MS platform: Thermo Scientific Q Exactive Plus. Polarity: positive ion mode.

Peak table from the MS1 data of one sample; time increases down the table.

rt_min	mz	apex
12.29	832.4451	1.2e6
12.29	817.7695	9.3e5
12.29	431.3152	8.2e5
12.29	640.0988	7.2e5
12.29	484.3628	6.0e5
12.30	404.2064	4.8e6
12.30	450.2383	4.0e6
12.30	303.1701	2.2e6
12.30	759.4019	1.5e6
12.30	773.7437	1.4e6
12.30	744.3931	1.3e6
12.30	774.4115	1.1e6
12.30	759.7386	9.3e5
12.30	745.0614	8.5e5
12.30	793.0788	6.3e5
12.31	110.5216	2.1e6
12.31	715.0423	1.5e6
12.31	729.7176	1.3e6
12.31	258.2790	8.1e5
12.31	610.3244	6.0e5
12.31	646.4729	5.9e5
12.31	807.7550	5.7e5
12.32	558.4207	4.7e6
12.32	801.5862	4.3e6
12.32	878.6701	3.5e6
12.32	861.6436	2.9e6
12.32	488.2449	2.2e6
12.32	339.2681	2.2e6
12.32	700.3669	2.0e6
12.32	671.0163	1.9e6
12.32	244.2634	1.7e6
12.32	529.2713	1.6e6
12.32	381.3147	1.6e6
12.32	685.6921	1.6e6
12.32	435.3463	1.6e6
12.32	453.3567	1.4e6
12.32	734.7119	1.1e6
12.32	304.2842	1.0e6
12.32	572.3999	1.0e6
12.32	953.4808	9.7e5
12.32	471.3869	9.3e5
12.32	448.2225	9.0e5
12.32	602.4470	7.4e5
12.32	735.0457	6.7e5
12.32	247.1292	6.3e5
12.32	690.4993	5.8e5
12.32	778.5508	5.4e5
12.32	475.3387	5.3e5
12.34	656.3410	1.5e6
12.34	387.3213	1.5e6
12.34	541.3938	1.4e6
12.34	641.6656	1.0e6
12.34	453.3056	8.9e5
12.34	690.3518	8.5e5
12.34	563.3759	7.8e5
12.34	705.0264	7.7e5
12.34	719.7015	6.5e5
12.34	442.3190	6.0e5
12.34	691.0201	5.1e5
12.35	470.3319	3.8e6
12.35	865.4292	1.3e6
12.35	887.4423	1.1e6
12.35	909.4551	8.7e5
12.35	675.6759	7.9e5
12.35	627.3248	7.8e5
12.35	661.0004	7.0e5
12.35	193.0492	7.0e5
12.35	464.3318	6.2e5
12.35	486.3446	6.1e5
12.35	530.3710	5.9e5
12.35	508.3581	5.4e5
12.36	799.3904	2.1e6
12.36	821.4030	1.9e6
12.36	843.4162	1.4e6
12.36	612.3153	8.7e5
12.36	597.9740	7.5e5
12.36	646.3252	6.7e5
12.38	755.3638	2.4e6
12.38	777.3770	2.0e6
12.38	850.4057	8.0e5
12.38	111.5215	7.2e5
12.38	872.4194	6.5e5
12.38	214.2528	6.4e5
12.38	894.4320	5.5e5
12.39	595.1440	4.2e6
12.39	733.3509	3.2e6
12.39	711.3375	3.2e6
12.39	612.1707	2.5e6
12.39	577.1336	1.5e6
12.39	784.3666	1.4e6
12.39	806.3794	1.1e6
12.39	828.3931	9.0e5
12.39	680.8110	7.6e5
12.39	702.8242	6.7e5
12.40	667.3114	4.2e6
12.40	689.3246	3.4e6
12.40	645.2984	3.4e6
12.40	591.3173	3.3e6
12.40	303.1693	3.2e6
12.40	344.6433	3.1e6
